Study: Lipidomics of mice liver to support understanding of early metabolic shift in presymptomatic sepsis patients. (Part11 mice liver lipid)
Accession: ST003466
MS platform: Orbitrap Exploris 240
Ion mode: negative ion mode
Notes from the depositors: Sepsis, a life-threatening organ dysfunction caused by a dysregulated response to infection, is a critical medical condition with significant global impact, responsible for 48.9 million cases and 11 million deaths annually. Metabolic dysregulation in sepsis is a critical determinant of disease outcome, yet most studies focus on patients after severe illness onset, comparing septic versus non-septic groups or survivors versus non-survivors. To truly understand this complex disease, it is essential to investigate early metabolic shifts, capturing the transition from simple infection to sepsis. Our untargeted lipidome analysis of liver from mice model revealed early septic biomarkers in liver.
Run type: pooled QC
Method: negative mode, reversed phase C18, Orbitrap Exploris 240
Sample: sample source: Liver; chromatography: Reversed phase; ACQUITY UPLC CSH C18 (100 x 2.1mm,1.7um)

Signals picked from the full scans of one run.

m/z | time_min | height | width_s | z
219.845 | 0.54 | 7.9e5 | 3 | -
257.819 | 0.54 | 5.9e5 | 2 | -
207.837 | 0.54 | 5.6e5 | 3 | -
205.840 | 0.54 | 5.6e5 | 3 | -
221.842 | 0.54 | 5.4e5 | 3 | -
209.834 | 0.54 | 2.0e5 | 3 | -
228.846 | 0.55 | 2.3e5 | 2 | -
549.167 | 0.55 | 2.1e5 | 3 | 1
269.933 | 0.55 | 2.0e5 | 2 | -
242.898 | 0.55 | 1.6e5 | 2 | -
267.073 | 0.57 | 1.6e5 | 3 | -
248.960 | 0.58 | 3.1e5 | 5 | -
394.892 | 0.58 | 2.6e5 | 4 | -
378.918 | 0.58 | 2.6e5 | 5 | -
310.931 | 0.58 | 2.6e5 | 9 | -
264.934 | 0.58 | 1.8e5 | 3 | -
294.953 | 0.58 | 1.7e5 | 7 | 1
326.905 | 0.58 | 1.6e5 | 4 | -
332.922 | 0.58 | 1.6e5 | 3 | -
226.966 | 0.59 | 3.1e5 | 6 | 1
282.989 | 0.60 | 5.8e5 | 3 | -
328.995 | 0.62 | 7.0e5 | 3 | 1
253.051 | 0.62 | 1.9e5 | 3 | 1
228.960 | 0.63 | 2.4e5 | 7 | -
329.927 | 0.65 | 3.4e5 | 3 | -
269.045 | 0.65 | 2.3e5 | 4 | -
225.025 | 0.65 | 2.0e5 | 3 | -
342.992 | 0.65 | 1.9e5 | 3 | -
387.000 | 0.65 | 1.7e5 | 3 | -
331.924 | 0.65 | 1.6e5 | 3 | -
282.010 | 0.66 | 9.4e5 | 3 | 1
283.006 | 0.66 | 6.4e5 | 4 | 1
299.934 | 0.66 | 4.2e5 | 3 | 1
375.932 | 0.66 | 3.4e5 | 3 | -
355.047 | 0.66 | 3.1e5 | 3 | -
330.992 | 0.66 | 3.1e5 | 4 | 1
384.000 | 0.66 | 2.9e5 | 3 | -
365.904 | 0.66 | 2.8e5 | 3 | -
224.027 | 0.66 | 2.7e5 | 3 | -
247.963 | 0.66 | 2.7e5 | 3 | -
309.963 | 0.66 | 2.4e5 | 3 | -
291.903 | 0.66 | 2.3e5 | 3 | -
367.900 | 0.66 | 2.2e5 | 4 | -
459.998 | 0.66 | 2.2e5 | 3 | 1
253.015 | 0.66 | 2.0e5 | 4 | -
241.039 | 0.66 | 2.0e5 | 3 | -
325.017 | 0.66 | 2.0e5 | 4 | -
431.045 | 0.66 | 1.6e5 | 3 | -
289.906 | 0.67 | 3.1e5 | 3 | -
329.085 | 0.67 | 2.3e5 | 3 | -
291.070 | 0.68 | 9.3e5 | 3 | 1
319.080 | 0.68 | 4.3e5 | 4 | -
533.312 | 0.69 | 2.1e5 | 5 | 1
403.946 | 0.71 | 1.1e6 | 3 | 1
300.963 | 0.71 | 6.6e5 | 3 | -
302.961 | 0.71 | 5.2e5 | 3 | -
413.974 | 0.71 | 4.6e5 | 5 | 1
323.969 | 0.71 | 3.1e5 | 4 | -
298.047 | 0.73 | 6.3e5 | 5 | -
493.242 | 0.73 | 5.5e5 | 11 | 1
299.043 | 0.73 | 3.8e5 | 5 | -
374.245 | 0.73 | 3.1e5 | 3 | -
638.833 | 0.73 | 2.2e5 | 17 | -
203.087 | 0.74 | 5.6e5 | 5 | -
315.058 | 0.74 | 5.2e5 | 3 | 1
433.964 | 0.74 | 4.3e5 | 3 | 1
329.030 | 0.74 | 4.1e5 | 5 | 1
382.949 | 0.74 | 4.0e5 | 3 | -
420.250 | 0.74 | 4.0e5 | 4 | -
529.166 | 0.74 | 3.9e5 | 3 | -
371.041 | 0.74 | 3.7e5 | 5 | -
351.034 | 0.74 | 3.6e5 | 4 | -
381.950 | 0.74 | 3.2e5 | 3 | -
574.038 | 0.74 | 2.7e5 | 2 | -
386.951 | 0.74 | 2.6e5 | 2 | -
456.991 | 0.74 | 2.5e5 | 3 | -
677.221 | 0.74 | 2.3e5 | 3 | -
353.031 | 0.74 | 2.2e5 | 3 | -
425.933 | 0.74 | 2.2e5 | 4 | -
373.044 | 0.74 | 2.0e5 | 4 | -
380.949 | 0.74 | 1.9e5 | 3 | -
486.881 | 0.74 | 1.7e5 | 20 | -
310.870 | 0.74 | 1.6e5 | 22 | -
321.982 | 0.75 | 1.6e6 | 5 | 1
225.025 | 0.75 | 1.4e6 | 3 | -
405.011 | 0.75 | 1.3e6 | 5 | 1
226.007 | 0.75 | 7.6e5 | 3 | -
240.058 | 0.75 | 6.6e5 | 3 | -
227.005 | 0.75 | 4.6e5 | 3 | -
490.993 | 0.75 | 4.6e5 | 8 | 1
241.057 | 0.75 | 4.5e5 | 3 | -
384.949 | 0.75 | 4.3e5 | 3 | -
398.943 | 0.75 | 3.2e5 | 3 | -
397.945 | 0.75 | 3.0e5 | 3 | -
378.951 | 0.75 | 2.8e5 | 3 | -
375.024 | 0.75 | 2.7e5 | 3 | -
338.984 | 0.75 | 2.7e5 | 3 | -
418.894 | 0.75 | 2.4e5 | 10 | -
203.074 | 0.75 | 2.3e5 | 5 | -
353.013 | 0.75 | 2.3e5 | 3 | -
339.056 | 0.75 | 2.2e5 | 3 | -
429.050 | 0.75 | 2.1e5 | 3 | -
201.071 | 0.75 | 2.1e5 | 5 | -
576.037 | 0.75 | 2.1e5 | 3 | -
399.945 | 0.75 | 2.0e5 | 3 | -
530.043 | 0.75 | 1.8e5 | 4 | -
396.944 | 0.75 | 1.8e5 | 3 | -
402.946 | 0.75 | 1.7e5 | 5 | -
399.035 | 0.76 | 6.7e5 | 5 | 1
288.936 | 0.76 | 6.6e5 | 26 | -
608.036 | 0.76 | 3.8e5 | 3 | 1
423.935 | 0.76 | 3.8e5 | 5 | -
449.951 | 0.76 | 2.8e5 | 4 | -
481.009 | 0.76 | 2.1e5 | 3 | -
371.957 | 0.76 | 2.1e5 | 5 | -
327.034 | 0.78 | 6.5e5 | 5 | -
299.026 | 0.78 | 5.2e5 | 3 | -
396.959 | 0.78 | 2.9e5 | 5 | -
368.006 | 0.78 | 2.1e5 | 3 | -
439.922 | 0.78 | 1.8e5 | 6 | -
579.083 | 0.78 | 1.7e5 | 3 | -
265.148 | 0.78 | 1.6e5 | 4 | -
363.924 | 0.79 | 9.9e5 | 5 | 1
444.988 | 0.79 | 4.0e5 | 4 | 1
423.016 | 0.79 | 2.7e5 | 5 | -
386.931 | 0.79 | 1.9e5 | 3 | -
549.090 | 0.81 | 7.4e5 | 3 | 1
578.043 | 0.81 | 5.4e5 | 2 | -
568.014 | 0.81 | 2.3e5 | 3 | 1
451.016 | 0.82 | 1.0e6 | 3 | 1
614.020 | 0.82 | 7.1e5 | 3 | -
415.086 | 0.82 | 6.8e5 | 3 | -
371.065 | 0.82 | 6.7e5 | 6 | 1
409.930 | 0.82 | 6.3e5 | 3 | 1
624.049 | 0.82 | 5.8e5 | 2 | -
616.018 | 0.82 | 4.7e5 | 3 | -
419.959 | 0.82 | 4.7e5 | 3 | 1
285.065 | 0.82 | 4.0e5 | 3 | -
417.046 | 0.82 | 3.9e5 | 3 | -
401.898 | 0.82 | 3.2e5 | 3 | -
565.012 | 0.82 | 2.6e5 | 5 | 1
283.066 | 0.82 | 2.5e5 | 2 | -
399.901 | 0.82 | 2.3e5 | 3 | -
445.041 | 0.82 | 2.2e5 | 3 | -
367.987 | 0.82 | 2.2e5 | 3 | -
469.021 | 0.82 | 2.1e5 | 3 | 1
493.063 | 0.82 | 1.8e5 | 3 | -
429.987 | 0.82 | 1.8e5 | 3 | -
414.011 | 0.82 | 1.7e5 | 3 | -
414.995 | 0.84 | 1.0e6 | 3 | 1
461.001 | 0.85 | 1.2e6 | 3 | 1
535.019 | 0.85 | 5.7e5 | 3 | -
477.964 | 0.85 | 5.7e5 | 5 | 1
487.993 | 0.85 | 3.3e5 | 6 | 1
623.108 | 0.86 | 3.6e5 | 2 | -
311.168 | 0.86 | 3.1e5 | 5 | -
479.030 | 0.87 | 1.1e6 | 4 | 1
396.001 | 0.87 | 1.1e6 | 3 | 1
473.054 | 0.87 | 6.8e5 | 4 | 1
401.052 | 0.87 | 5.5e5 | 4 | 1
300.026 | 0.87 | 3.8e5 | 4 | -
445.059 | 0.87 | 3.5e5 | 3 | 1
451.966 | 0.87 | 2.5e5 | 4 | -
201.071 | 0.87 | 2.1e5 | 3 | -
716.052 | 0.87 | 1.8e5 | 3 | -
297.047 | 0.88 | 1.3e6 | 4 | 1
651.122 | 0.88 | 1.0e6 | 3 | 1
697.127 | 0.88 | 6.9e5 | 3 | 1
388.155 | 0.88 | 4.9e5 | 3 | 1
497.034 | 0.88 | 4.4e5 | 4 | 1
441.937 | 0.88 | 4.2e5 | 4 | -
497.954 | 0.88 | 3.7e5 | 5 | 1
470.979 | 0.88 | 3.5e5 | 5 | 1
445.976 | 0.88 | 3.3e5 | 3 | -
460.949 | 0.88 | 3.2e5 | 4 | 1
433.041 | 0.88 | 2.9e5 | 4 | -
301.023 | 0.88 | 2.6e5 | 5 | -
472.057 | 0.88 | 2.1e5 | 3 | -
474.963 | 0.88 | 2.0e5 | 3 | -
456.005 | 0.88 | 2.0e5 | 3 | -
413.003 | 0.88 | 1.8e5 | 3 | -
435.950 | 0.88 | 1.8e5 | 5 | -
486.963 | 0.88 | 1.6e5 | 3 | -
508.876 | 0.90 | 1.8e5 | 24 | -
209.013 | 0.92 | 7.3e5 | 3 | -
433.956 | 0.92 | 3.2e5 | 3 | 1
423.927 | 0.92 | 1.7e5 | 3 | -
219.845 | 0.94 | 1.9e5 | 10 | -
519.043 | 0.94 | 1.7e5 | 3 | 1
562.315 | 0.95 | 2.3e5 | 5 | -
473.074 | 0.95 | 2.2e5 | 6 | 1
225.025 | 0.96 | 1.7e5 | 5 | -
224.027 | 0.97 | 2.3e5 | 5 | -
519.006 | 0.98 | 4.4e5 | 5 | 1
535.019 | 0.98 | 3.8e5 | 3 | 1
341.049 | 0.98 | 3.8e5 | 9 | 1
810.275 | 0.98 | 3.3e5 | 3 | 1
664.292 | 0.98 | 2.4e5 | 3 | -
533.058 | 0.99 | 1.3e6 | 5 | 1
680.318 | 0.99 | 7.5e5 | 3 | 1
